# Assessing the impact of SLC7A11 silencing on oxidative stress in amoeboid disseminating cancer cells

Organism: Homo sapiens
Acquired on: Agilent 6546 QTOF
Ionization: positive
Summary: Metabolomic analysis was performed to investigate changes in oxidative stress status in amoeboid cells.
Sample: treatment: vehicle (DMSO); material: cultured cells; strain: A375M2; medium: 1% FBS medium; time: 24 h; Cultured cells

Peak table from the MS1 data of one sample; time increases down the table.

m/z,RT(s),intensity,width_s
554.283,1134,1.4e4,6
901.508,1134,8.6e3,7
547.247,1134,8.5e3,6
408.181,1134,8.1e3,7
598.246,1134,7.1e3,6
119.085,1134,6.5e3,6
520.336,1134,6.4e3,8
481.401,1134,5.0e3,10
347.180,1135,2.1e4,7
576.266,1135,1.7e4,6
1084.774,1135,6.9e3,26
519.345,1135,5.5e3,6
268.298,1136,1.3e4,5
369.381,1136,8.1e3,13
475.321,1137,1.5e4,12
504.277,1137,5.6e3,7
498.304,1138,1.1e4,6
457.150,1138,9.3e3,6
251.123,1138,7.8e3,7
435.168,1138,5.9e3,6
470.365,1138,5.3e3,7
540.421,1139,2.7e4,5
556.387,1139,7.4e3,27
337.117,1139,5.4e3,7
437.211,1140,7.1e3,12
311.292,1141,1.8e4,6
421.196,1141,1.4e4,7
556.452,1141,1.3e4,6
426.340,1141,8.3e3,7
673.316,1142,7.4e3,6
200.199,1143,5.7e3,7
1051.854,1144,9.9e3,17
539.315,1144,8.6e3,7
1055.797,1144,8.2e3,51
472.226,1144,6.5e3,5
382.314,1144,6.3e3,7
241.176,1144,6.2e3,6
491.356,1144,6.2e3,18
299.217,1145,3.1e4,7
354.407,1145,1.7e4,4
255.191,1145,8.0e3,7
530.284,1146,2.3e4,7
574.247,1146,1.1e4,7
513.339,1146,9.6e3,19
574.262,1146,5.1e3,5
552.266,1147,2.7e4,7
389.266,1147,7.2e3,8
713.332,1147,5.6e3,12
439.227,1148,1.3e4,13
618.312,1148,8.9e3,7
596.330,1148,6.6e3,7
351.175,1149,1.5e4,17
592.333,1150,7.3e3,8
576.461,1151,5.7e3,49
465.242,1152,9.4e3,7
319.222,1153,2.2e4,8
649.318,1153,1.4e4,8
671.299,1153,1.0e4,7
641.310,1154,2.5e4,13
627.335,1154,1.1e4,7
843.362,1154,7.5e3,7
563.370,1154,5.8e3,47
409.216,1154,5.1e3,7
451.227,1155,1.9e4,6
497.218,1155,9.3e3,7
556.378,1156,8.6e3,17
859.566,1156,6.0e3,5
149.022,1156,5.1e3,8
444.402,1157,7.1e3,5
185.131,1157,5.7e3,7
241.120,1158,2.1e4,6
213.126,1158,1.7e4,6
305.172,1158,1.1e4,12
381.143,1158,9.1e3,10
556.399,1158,6.0e3,9
157.100,1158,5.2e3,11
837.340,1158,5.0e3,6
209.094,1159,1.8e4,7
273.146,1159,1.6e4,7
388.381,1159,1.2e4,23
468.438,1159,9.8e3,5
504.303,1160,9.5e3,19
243.134,1160,9.1e3,8
373.213,1160,7.5e3,6
517.418,1160,5.3e3,21
881.524,1160,5.2e3,4
315.154,1160,5.2e3,11
526.284,1160,5.0e3,24
793.312,1161,6.5e3,6
530.317,1161,6.3e3,15
482.321,1162,9.6e3,20
343.128,1162,6.9e3,11
685.434,1162,5.9e3,8
199.110,1163,1.6e4,7
143.084,1163,1.3e4,9
282.277,1163,1.2e4,37
227.105,1163,9.1e3,7
128.061,1163,6.2e3,11
245.151,1163,6.0e3,18
413.190,1164,7.3e3,9
